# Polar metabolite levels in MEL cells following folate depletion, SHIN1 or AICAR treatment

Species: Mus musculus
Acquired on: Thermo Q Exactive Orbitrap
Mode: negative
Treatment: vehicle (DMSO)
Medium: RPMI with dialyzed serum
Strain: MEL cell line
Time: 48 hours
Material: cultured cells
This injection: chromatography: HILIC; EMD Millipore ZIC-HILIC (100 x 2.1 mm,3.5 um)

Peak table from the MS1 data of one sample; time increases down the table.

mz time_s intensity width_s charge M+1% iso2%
154.998 303 6.1e5 33 - - -
325.004 303 2.1e5 31 - - -
252.110 303 2.0e5 17 - - -
341.099 303 1.0e5 16 - - -
76.970 304 3.9e5 76 - - -
395.046 304 3.0e5 23 - - -
141.019 304 9.7e4 47 - - -
441.052 304 8.5e4 13 - - -
181.050 304 8.4e4 30 - - -
321.027 304 8.0e4 33 - - -
263.088 304 6.7e4 23 - - -
135.019 304 6.0e4 40 - - -
367.052 306 5.8e5 23 1 13 7
214.035 306 4.0e5 46 - - -
429.078 306 2.3e5 42 - - -
230.030 306 2.3e5 40 - - -
376.069 306 1.5e5 26 - - -
157.014 306 1.4e5 40 - - -
348.062 306 1.4e5 17 - - -
405.095 306 1.2e5 32 - - -
277.073 306 1.2e5 24 - - -
360.057 306 6.9e4 27 - - -
96.985 306 6.2e4 55 - - -
227.067 306 6.0e4 47 - - -
527.088 306 6.0e4 19 - - -
349.058 307 5.0e5 23 1 14 -
311.088 307 2.8e5 19 - - -
401.057 307 2.6e5 26 - - -
305.051 307 2.1e5 43 - - -
267.098 307 8.2e4 12 - - -
304.991 307 7.9e4 12 - - -
371.046 307 7.4e4 30 - - -
82.954 309 3.4e5 20 - - -
463.089 309 3.4e5 16 1 20 -
454.083 309 2.0e5 14 - - -
462.093 309 1.1e5 12 - - -
257.041 309 1.0e5 24 - - -
458.074 309 7.6e4 29 - - -
223.008 309 6.9e4 24 - - -
139.999 309 6.7e4 49 - - -
196.025 309 6.7e4 62 - - -
267.121 309 6.1e4 16 - - -
378.084 310 6.9e5 27 1 16 -
130.051 310 6.4e5 45 - - -
123.020 310 2.6e5 19 - - -
229.046 310 2.2e5 46 - - -
335.081 310 2.0e5 46 - - -
377.088 310 1.9e5 29 - - -
249.025 310 1.5e5 30 - - -
84.045 310 1.5e5 60 - - -
263.057 310 1.4e5 20 - - -
84.951 310 1.2e5 20 - - -
259.009 310 1.1e5 53 - - -
195.041 310 8.9e4 20 - - -
123.902 310 7.6e4 122 - - -
268.046 310 7.4e4 39 - - -
70.030 310 6.1e4 39 - - -
151.051 312 5.0e5 19 - - -
244.046 312 3.7e5 62 - - -
136.028 312 3.1e5 17 - - -
113.035 312 7.6e4 53 - - -
140.046 312 5.9e4 14 - - -
197.009 312 5.9e4 35 - - -
88.040 313 1.7e5 50 - - -
131.046 313 1.4e5 16 - - -
283.057 315 1.3e5 36 - - -
279.052 315 1.2e5 22 - - -
233.047 315 1.0e5 22 - - -
341.079 315 9.6e4 33 - - -
291.035 315 8.5e4 81 - - -
430.082 315 6.6e4 36 - - -
239.067 317 3.5e5 50 - - -
229.035 317 1.0e5 53 - - -
201.051 317 9.7e4 20 - - -
421.079 317 6.3e4 32 - - -
110.024 319 4.3e5 70 - - -
259.045 319 2.3e5 43 - - -
91.040 319 1.4e5 17 - - -
143.035 319 9.1e4 35 - - -
399.068 319 8.6e4 35 - - -
363.056 319 8.2e4 71 - - -
249.061 319 8.1e4 46 - - -
144.975 319 7.6e4 71 - - -
147.049 319 7.5e4 43 - - -
287.057 319 7.3e4 29 - - -
233.066 319 6.7e4 16 - - -
350.072 319 6.3e4 35 - - -
265.056 319 6.2e4 63 - - -
188.056 319 5.9e4 53 - - -
98.025 320 6.2e5 58 - - -
322.078 320 3.7e5 59 1 15 -
288.053 320 3.0e5 30 - - -
286.068 320 2.8e5 50 1 11 -
230.067 320 2.6e5 47 - - -
216.051 320 1.3e5 49 - - -
125.024 320 1.3e5 24 - - -
290.051 320 9.7e4 42 - - -
215.056 320 9.3e4 19 - - -
236.077 320 7.9e4 58 - - -
288.007 320 6.5e4 39 - - -
373.089 322 2.5e5 75 - - -
152.035 322 1.2e5 27 - - -
301.037 322 5.7e4 14 - - -
247.063 323 6.4e5 6 - - -
245.077 323 4.3e5 19 - - -
203.019 323 3.6e5 9 - - -
116.035 323 2.7e5 75 - - -
188.020 323 2.6e5 95 - - -
275.057 323 2.5e5 13 - - -
153.067 323 2.4e5 14 - - -
406.079 323 2.4e5 14 1 20 -
305.068 323 2.2e5 10 - - -
170.046 323 1.8e5 60 - - -
212.056 323 1.3e5 55 - - -
260.040 323 1.2e5 26 - - -
245.011 323 1.0e5 11 - - -
122.967 323 1.0e5 62 - - -
203.039 323 1.0e5 45 - - -
375.037 323 9.6e4 14 - - -
491.084 323 9.5e4 22 - - -
405.083 323 7.2e4 16 - - -
248.077 323 6.7e4 30 - - -
170.009 323 6.7e4 71 - - -
166.054 325 8.2e5 98 - - -
220.046 325 6.9e5 62 - - -
100.985 325 5.8e5 126 - - -
140.035 325 1.6e5 53 - - -
182.046 325 1.4e5 20 - - -
187.072 325 1.2e5 16 - - -
175.048 325 8.5e4 14 - - -
210.002 325 7.0e4 30 - - -
103.040 325 6.9e4 45 - - -
347.042 326 5.6e5 16 1 14 -
288.040 326 4.7e5 14 - - -
303.052 326 4.2e5 10 - - -
81.046 326 2.8e5 13 - - -
251.003 326 2.0e5 13 - - -
302.068 326 1.6e5 13 - - -
141.030 326 1.5e5 33 - - -
272.041 326 1.3e5 62 - - -
372.057 326 8.0e4 66 - - -
292.056 326 7.8e4 29 - - -
302.057 326 6.9e4 6 - - -
250.007 326 6.2e4 13 - - -
374.092 326 6.1e4 32 - - -
293.051 328 5.1e5 63 - - -
245.047 328 3.5e5 13 - - -
217.052 328 3.5e5 26 - - -
200.056 328 3.5e5 20 - - -
331.078 328 3.4e5 65 1 14 -
318.051 328 3.3e5 14 - - -
393.048 328 3.0e5 14 1 12 -
346.058 328 2.2e5 40 - - -
213.040 328 1.4e5 32 - - -
116.959 328 1.2e5 91 - - -
173.026 328 1.1e5 14 - - -
216.056 328 9.7e4 26 - - -
264.072 328 8.5e4 47 - - -
231.062 328 8.2e4 29 - - -
345.063 328 7.0e4 42 - - -
112.987 328 6.6e4 36 - - -
246.061 329 1.7e5 79 - - -
99.020 329 9.1e4 16 - - -
242.030 329 8.9e4 35 - - -
116.928 329 8.2e4 68 - - -
362.072 329 8.0e4 72 - - -
225.051 330 2.5e5 20 - - -
185.056 330 1.5e5 58 - - -
221.049 330 7.0e4 32 - - -
323.061 330 6.4e4 33 - - -
136.101 332 2.8e5 17 - - -
183.041 332 1.1e5 49 - - -
163.015 332 9.5e4 16 - - -
306.083 332 7.1e4 40 - - -
318.063 333 3.4e5 35 - - -
256.046 333 2.8e5 61 - - -
247.045 333 1.4e5 56 - - -
211.024 333 9.8e4 61 - - -
376.051 333 9.7e4 46 - - -
304.036 333 7.5e4 38 - - -
231.031 335 3.3e5 39 - - -
270.025 335 1.9e5 36 - - -
157.062 335 1.1e5 17 - - -
198.954 335 8.3e4 134 - - -
294.054 335 6.0e4 49 - - -
193.071 336 5.9e4 14 - - -
343.052 339 2.7e5 29 - - -
294.993 339 2.3e5 74 - - -
127.003 339 2.2e5 76 - - -
232.046 339 1.9e5 26 - - -
230.035 339 7.5e4 35 - - -
258.920 339 5.9e4 40 - - -
314.051 339 5.9e4 79 - - -
305.032 340 3.0e5 75 1 11 -
399.042 340 8.9e4 35 - - -
313.041 340 8.1e4 45 - - -
89.027 340 6.6e4 9 - - -
276.053 340 6.3e4 14 - - -
104.035 342 2.2e5 14 - - -
372.970 342 1.6e5 52 - - -
158.993 343 9.3e4 56 - - -
380.047 345 1.6e5 64 - - -
277.037 345 1.2e5 63 - - -
154.947 345 8.0e4 35 - - -
293.997 345 7.0e4 75 - - -
279.035 346 7.4e4 51 - - -
316.031 348 7.7e4 63 - - -
388.052 349 8.4e4 63 - - -
267.098 349 6.7e4 19 - - -
344.976 349 6.5e4 89 - - -
88.004 351 5.6e5 66 - - -
346.041 351 2.6e5 65 - - -
172.958 352 3.4e5 55 - - -
232.924 352 9.8e4 10 - - -
171.041 354 2.1e5 17 - - -
270.061 354 1.6e5 62 - - -
141.019 354 1.1e5 14 - - -
111.020 355 2.4e5 32 - - -
184.061 355 7.9e4 22 - - -
198.040 356 2.1e5 82 - - -
206.067 356 1.6e5 45 - - -
89.021 356 7.7e4 40 - - -
112.988 358 4.2e5 10 - - -
373.041 358 3.9e5 51 - - -
131.090 359 5.5e5 20 1 7 -
261.061 359 2.2e5 37 - - -
130.082 359 5.8e4 16 - - -
219.014 361 3.8e5 76 - - -
159.030 361 1.9e5 27 - - -
154.051 361 1.2e5 66 - - -
124.004 362 3.1e5 43 - - -
160.061 362 1.7e5 69 - - -
201.040 362 9.8e4 26 - - -
91.028 362 8.0e4 81 - - -
113.996 365 1.1e5 23 - - -
144.006 366 3.7e5 114 - - -
96.009 366 6.5e4 59 - - -
429.052 368 1.9e5 32 - - -
267.073 368 1.4e5 19 - - -
327.056 368 6.3e4 39 - - -
378.068 368 5.9e4 49 - - -
411.041 369 5.9e5 32 1 15 -
237.025 369 2.8e5 45 - - -
368.047 369 2.1e5 29 1 13 -
381.031 369 1.5e5 26 - - -
281.014 369 9.1e4 23 - - -
369.007 369 8.0e4 23 - - -
351.020 369 7.9e4 29 - - -
167.993 369 6.7e4 45 - - -
85.029 371 8.1e5 16 - - -
185.020 371 3.4e5 68 - - -
141.019 371 3.4e5 20 - - -
390.048 371 9.9e4 32 - - -
319.030 371 9.6e4 115 - - -
433.079 371 9.0e4 16 - - -
141.006 371 8.7e4 53 - - -
193.023 371 8.2e4 37 - - -
118.014 371 8.2e4 39 - - -
280.030 371 7.0e4 27 - - -
163.031 371 6.2e4 65 - - -
116.983 371 5.9e4 48 - - -
129.024 371 5.8e4 20 - - -
391.032 372 6.5e5 23 - - -
105.019 372 6.3e5 10 - - -
102.019 372 5.6e5 29 - - -
319.047 372 5.1e5 6 - - -
189.004 372 4.0e5 32 - - -
201.023 372 3.6e5 52 1 20 -
413.057 372 3.2e5 7 - - -
377.054 372 2.6e5 16 - - -
337.041 372 2.4e5 51 - - -
409.043 372 2.2e5 29 1 14 -
275.057 372 2.1e5 17 - - -
288.041 372 2.1e5 23 - - -
118.998 372 2.0e5 66 - - -
194.991 372 1.7e5 29 - - -
390.036 372 1.6e5 23 - - -
217.052 372 1.5e5 7 - - -
437.037 372 1.5e5 23 - - -
379.032 372 1.5e5 17 - - -
348.062 372 1.3e5 19 - - -
347.042 372 1.2e5 7 - - -
217.016 372 1.1e5 12 - - -
164.056 372 1.0e5 12 - - -
423.058 372 6.9e4 16 - - -
373.022 372 6.9e4 22 - - -
337.058 372 6.8e4 9 - - -
412.073 372 6.3e4 33 - - -
274.062 372 6.2e4 13 - - -
408.046 372 5.9e4 20 - - -
395.064 372 5.9e4 13 - - -
325.041 374 3.2e5 45 - - -
362.041 374 3.0e5 30 - - -
83.014 374 2.9e5 36 - - -
165.040 374 2.7e5 88 - - -
247.062 374 1.8e5 17 - - -
290.040 374 1.3e5 29 - - -
390.067 374 8.8e4 30 - - -
127.999 374 7.6e4 26 - - -
255.012 374 6.7e4 30 - - -
349.058 375 5.7e5 20 1 14 -
321.063 375 4.1e5 17 1 13 -
275.088 375 9.4e4 30 - - -
226.996 377 7.6e5 26 1 8 30
236.004 377 6.4e5 73 - - -
365.036 377 6.0e5 30 1 18 -
364.052 377 3.5e5 27 - - -
192.023 377 3.4e5 66 - - -
353.036 377 1.7e5 33 - - -
381.048 377 1.3e5 29 - - -
401.057 377 1.1e5 30 - - -
148.033 377 9.9e4 36 - - -
321.046 377 8.4e4 30 - - -
383.046 378 7.4e5 30 1 13 -
209.030 378 1.8e5 39 - - -
115.999 378 1.2e5 67 - - -
157.033 378 7.5e4 59 - - -
295.030 378 7.1e4 32 - - -
221.030 379 4.6e5 6 - - -
275.021 379 1.8e5 10 - - -
149.045 379 1.4e5 13 - - -
153.067 379 1.2e5 17 - - -
154.057 381 2.8e5 22 - - -
374.036 381 2.6e5 37 - - -
234.033 381 1.6e5 52 - - -
317.032 381 9.6e4 62 - - -
410.057 381 8.9e4 33 - - -
148.043 381 6.9e4 23 - - -
164.028 382 6.0e5 68 - - -
231.014 382 3.1e5 48 - - -
308.025 382 1.1e5 40 - - -
373.062 382 1.0e5 35 - - -
401.100 382 7.0e4 19 - - -
373.105 384 8.0e4 12 - - -
292.030 384 6.3e4 38 - - -
217.083 385 6.6e4 37 - - -
229.082 387 4.3e5 45 1 10 -
165.029 387 1.5e5 56 - - -
357.056 387 1.0e5 40 - - -
334.046 388 2.6e5 58 - - -
243.014 388 1.8e5 29 - - -
115.003 390 8.4e5 9 - - -
260.046 390 7.3e5 38 - - -
105.019 390 5.8e5 29 - - -
221.030 390 4.7e5 10 - - -
231.031 390 3.8e5 9 - - -
319.047 390 2.7e5 9 - - -
317.069 390 1.6e5 10 - - -
351.037 390 1.6e5 84 - - -
115.020 390 1.5e5 39 - - -
303.053 390 1.5e5 25 - - -
232.924 390 1.2e5 9 - - -
306.063 390 1.0e5 6 - - -
217.052 390 9.0e4 13 - - -
192.998 390 7.3e4 52 - - -
425.057 391 7.3e4 58 - - -
413.057 392 2.9e5 9 - - -
215.067 392 1.2e5 29 - - -
139.051 395 2.2e5 17 - - -
90.971 395 1.4e5 75 - - -
212.067 397 5.2e5 16 1 10 -
262.045 397 2.5e5 43 1 21 -
261.047 397 7.4e4 19 - - -
157.062 398 3.5e5 17 - - -
199.036 398 1.4e5 68 - - -
228.051 400 1.0e5 47 - - -
222.098 401 2.3e5 16 - - -
309.046 401 2.2e5 50 - - -
266.998 401 1.1e5 92 - - -
361.057 404 9.2e4 29 - - -
362.053 405 2.7e5 31 - - -
354.068 405 1.1e5 22 - - -
253.031 407 1.4e5 39 - - -
239.077 408 5.9e4 79 - - -
146.017 410 1.8e5 131 - - -
243.062 410 1.0e5 50 - - -
334.058 414 3.7e5 19 - - -
333.062 414 1.1e5 21 - - -
300.036 419 5.0e5 65 - - -
270.101 419 1.4e5 52 - - -
248.002 419 1.2e5 31 - - -
134.046 420 5.7e5 9 - - -
306.063 422 9.1e5 16 - - -
221.030 422 1.3e5 10 - - -
208.010 425 1.6e5 33 - - -
117.004 425 1.2e5 54 - - -
305.099 425 7.9e4 15 - - -
212.004 427 9.7e4 26 - - -
141.017 429 4.4e5 29 - - -
174.992 429 3.0e5 25 - - -
242.015 429 1.7e5 24 - - -
224.004 429 1.4e5 29 - - -
146.966 429 8.6e4 15 - - -
201.025 432 7.0e5 19 - - -
217.003 432 2.9e5 19 - - -
132.982 432 2.7e5 42 - - -
99.006 432 2.4e5 42 - - -
231.050 434 8.6e5 14 - - -
364.088 434 2.7e5 11 - - -
259.056 434 2.2e5 30 - - -
